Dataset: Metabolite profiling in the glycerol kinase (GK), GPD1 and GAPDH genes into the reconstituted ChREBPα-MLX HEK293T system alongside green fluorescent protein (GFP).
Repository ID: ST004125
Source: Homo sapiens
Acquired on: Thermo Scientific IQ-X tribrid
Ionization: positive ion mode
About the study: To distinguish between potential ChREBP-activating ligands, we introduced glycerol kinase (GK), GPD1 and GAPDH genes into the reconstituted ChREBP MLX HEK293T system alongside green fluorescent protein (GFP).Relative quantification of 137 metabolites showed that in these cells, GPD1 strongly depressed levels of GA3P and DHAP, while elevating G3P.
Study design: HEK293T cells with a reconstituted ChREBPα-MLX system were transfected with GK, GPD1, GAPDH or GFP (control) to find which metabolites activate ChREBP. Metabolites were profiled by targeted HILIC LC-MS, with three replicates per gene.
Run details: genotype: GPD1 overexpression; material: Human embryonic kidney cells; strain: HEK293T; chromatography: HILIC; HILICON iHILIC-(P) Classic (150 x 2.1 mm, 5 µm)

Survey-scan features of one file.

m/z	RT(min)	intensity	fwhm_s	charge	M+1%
239.128	1.71	1.1e6	9	1	17
213.112	1.71	1.1e6	7	-	-
768.590	1.71	9.2e5	7	1	48
772.622	1.71	8.6e5	6	1	35
770.605	1.71	8.2e5	6	1	49
302.196	1.71	7.9e5	7	-	-
285.170	1.71	7.2e5	12	-	-
780.553	1.71	6.6e5	7	1	37
732.554	1.74	3.1e7	6	1	44
758.570	1.74	1.5e7	7	1	46
706.538	1.74	5.8e6	7	1	42
730.538	1.74	4.3e6	6	1	48
718.575	1.74	3.6e6	7	1	48
274.165	1.74	3.5e6	6	-	-
746.569	1.74	2.3e6	7	1	47
309.227	1.74	2.1e6	6	-	-
272.149	1.74	2.0e6	6	-	-
716.559	1.74	1.3e6	7	1	46
211.133	1.74	1.2e6	10	1	15
718.538	1.74	1.1e6	7	1	43
246.170	1.74	9.4e5	6	-	-
271.154	1.74	8.4e5	7	-	-
229.143	1.74	7.6e5	10	-	-
165.091	1.74	7.2e5	7	-	-
81.394	1.74	6.8e5	6	-	-
704.523	1.76	6.5e6	7	1	42
678.507	1.76	4.2e6	6	1	37
260.149	1.76	1.8e6	6	-	-
269.138	1.76	1.7e6	9	1	14
255.123	1.76	1.2e6	7	-	-
288.181	1.76	1.2e6	7	-	-
223.133	1.76	1.1e6	9	1	16
283.154	1.76	1.1e6	10	1	18
208.064	1.76	1.0e6	7	-	-
286.165	1.76	9.1e5	7	-	-
332.207	1.76	8.7e5	7	1	16
153.091	1.76	8.6e5	15	-	-
776.580	1.76	8.0e5	6	1	47
257.138	1.76	7.5e5	13	1	14
111.080	1.76	6.7e5	15	-	-
97.065	1.79	2.4e6	13	1	7
251.185	1.79	1.9e6	6	-	-
209.117	1.79	1.4e6	7	1	13
318.191	1.79	1.3e6	9	1	15
197.117	1.79	9.4e5	13	1	10
139.075	1.79	8.3e5	15	-	-
251.139	1.79	8.1e5	6	1	15
179.107	1.79	7.4e5	15	1	12
195.138	1.79	7.4e5	18	-	-
278.160	1.79	6.9e5	7	-	-
234.134	1.79	6.8e5	6	-	-
290.160	1.81	6.9e6	6	1	13
169.086	1.81	2.9e6	9	1	10
227.128	1.81	1.9e6	12	1	12
262.165	1.81	8.8e5	7	-	-
245.138	1.81	7.5e5	9	-	-
95.086	1.81	6.8e5	15	-	-
183.102	1.84	3.7e6	7	1	10
304.176	1.84	2.1e6	7	1	15
355.064	1.84	2.1e6	6	1	18
115.075	1.84	1.9e6	15	1	6
241.144	1.84	1.9e6	9	1	13
155.107	1.84	1.3e6	12	1	9
276.181	1.84	1.3e6	6	-	-
171.149	1.84	9.6e5	212	-	-
348.202	1.84	9.1e5	6	-	-
121.101	1.84	7.5e5	18	-	-
287.149	1.84	7.1e5	7	-	-
201.112	1.84	6.8e5	6	-	-
703.575	1.86	2.2e6	6	1	41
701.560	1.86	1.4e6	6	1	47
185.081	1.86	1.3e6	7	-	-
267.134	1.86	8.8e5	7	1	17
209.138	1.86	7.5e5	4	-	-
464.314	1.86	6.9e5	6	-	-
193.144	1.88	2.6e6	6	-	-
438.299	1.88	1.6e6	6	1	21
260.167	1.88	1.2e6	9	-	-
482.325	1.88	9.9e5	7	1	23
480.309	1.91	3.0e6	7	1	25
432.281	1.91	6.8e5	6	-	-
454.294	1.93	1.5e6	7	1	24
219.113	1.93	1.1e6	6	1	14
388.255	1.93	1.1e6	6	-	-
344.228	1.96	4.1e6	6	1	14
292.176	1.96	9.3e5	9	-	-
192.069	1.96	7.6e5	6	-	-
327.202	1.96	6.7e5	6	-	-
300.202	1.98	1.0e7	6	1	13
283.175	1.98	6.6e6	6	1	13
550.387	1.98	6.9e5	6	1	31
196.097	2.01	3.6e6	6	1	9
152.071	2.01	1.4e6	13	-	-
434.340	2.01	9.0e5	6	1	27
239.149	2.03	2.5e7	6	1	11
256.176	2.03	7.0e6	6	1	11
524.371	2.03	3.9e6	8	1	31
283.123	2.03	2.1e6	6	1	13
480.345	2.03	1.5e6	6	1	26
544.339	2.03	9.5e5	8	1	27
522.356	2.06	1.4e7	8	1	28
314.181	2.06	2.7e6	6	1	14
297.155	2.06	1.0e6	6	1	12
510.392	2.06	9.7e5	6	1	28
191.092	2.06	7.2e5	6	-	-
520.340	2.06	7.1e5	8	1	33
496.340	2.08	1.8e7	8	1	27
300.290	2.08	1.3e6	8	1	17
508.377	2.08	1.1e6	8	1	26
534.296	2.08	8.8e5	8	1	29
372.311	2.08	8.0e5	6	1	22
518.322	2.08	6.9e5	8	1	24
195.123	2.11	8.8e7	6	1	10
212.149	2.11	6.2e6	6	1	8
133.086	2.11	4.8e6	6	1	6
148.043	2.11	2.5e6	8	1	5
177.112	2.11	2.2e6	6	-	-
217.105	2.11	1.1e6	6	-	-
233.079	2.11	9.3e5	6	-	-
107.070	2.11	7.0e5	12	-	-
138.091	2.13	5.0e6	6	1	8
482.361	2.13	4.2e6	8	1	29
144.066	2.13	4.0e6	6	1	6
494.325	2.13	3.3e6	8	1	28
229.155	2.16	3.4e6	11	1	12
468.309	2.16	3.3e6	6	1	23
253.129	2.18	4.7e6	6	1	11
270.155	2.18	2.8e6	6	1	10
326.208	2.18	1.6e6	8	1	19
190.108	2.18	8.4e5	17	-	-
151.097	2.21	5.6e7	6	1	7
271.075	2.21	1.4e7	5	1	10
168.123	2.21	1.2e7	6	-	-
89.060	2.21	7.9e6	6	1	5
209.102	2.21	6.3e6	5	-	-
130.086	2.21	2.4e6	6	1	5
146.027	2.21	2.0e6	6	1	4
173.079	2.21	1.1e6	8	-	-
215.139	2.21	7.5e5	8	1	13
267.145	2.21	7.5e5	5	-	-
226.129	2.21	7.4e5	5	-	-
124.087	2.24	8.1e5	8	-	-
118.086	2.34	9.3e5	105	-	-
298.097	2.42	1.0e7	24	1	11
123.055	2.42	7.7e6	5	-	-
146.027	2.50	1.2e6	16	1	5
123.055	2.52	2.3e7	11	1	7
271.075	2.55	4.5e6	17	1	11
168.066	2.63	5.1e6	14	1	8
150.055	2.65	1.8e6	13	1	8
209.102	2.73	2.6e6	14	1	8
167.093	2.73	1.8e6	9	1	7
215.139	2.76	1.7e6	11	1	11
170.081	2.84	1.4e8	9	1	9
152.071	2.84	9.8e6	9	1	10
397.178	2.84	2.3e6	9	1	19
347.141	2.84	2.0e6	9	1	17
260.186	2.84	1.5e6	25	1	14
220.123	2.84	9.3e5	12	-	-
170.088	2.86	1.1e6	9	-	-
104.071	3.04	1.1e6	12	-	-
252.109	3.19	1.2e6	12	1	10
118.123	3.34	1.3e6	12	1	6
246.170	3.41	2.6e7	21	1	14
220.118	3.51	5.8e7	60	1	10
242.100	3.51	3.2e6	55	1	9
202.108	3.51	1.0e6	57	1	9
258.074	3.51	6.8e5	46	1	10
240.102	3.61	1.9e6	15	1	16
318.136	3.61	7.8e5	42	1	13
134.118	3.68	1.4e7	10	1	0
244.155	3.68	1.5e6	17	1	13
135.121	3.68	9.0e5	10	1	2
171.077	3.71	6.9e6	20	1	7
104.071	3.71	1.2e6	55	-	-
116.071	3.71	8.5e5	75	-	-
165.076	3.80	1.3e6	13	1	8
268.104	3.80	1.1e6	13	1	12
198.088	3.83	3.0e7	4	1	9
156.066	3.83	1.7e6	6	1	6
146.081	3.83	1.6e6	6	1	7
86.060	3.83	1.4e6	13	-	-
305.125	3.83	1.1e6	6	1	13
182.103	3.83	8.9e5	13	-	-
174.076	3.83	8.0e5	6	1	8
141.066	3.85	5.4e7	7	1	7
95.060	3.85	6.8e5	6	-	-
112.051	3.88	1.3e6	12	1	5
232.144	3.88	7.1e5	12	-	-
136.062	3.90	5.4e6	9	1	6
258.109	3.90	9.3e5	13	1	12
232.154	3.93	1.0e8	15	1	13
371.168	3.93	9.7e5	8	1	12
215.139	3.95	5.2e6	9	1	9
328.140	3.95	1.8e6	12	1	18
180.102	3.95	1.5e6	11	1	10
118.086	3.95	7.4e5	12	-	-
114.066	3.98	4.7e7	12	1	0
227.125	4.00	7.5e6	9	1	8
115.070	4.00	2.3e6	12	-	-
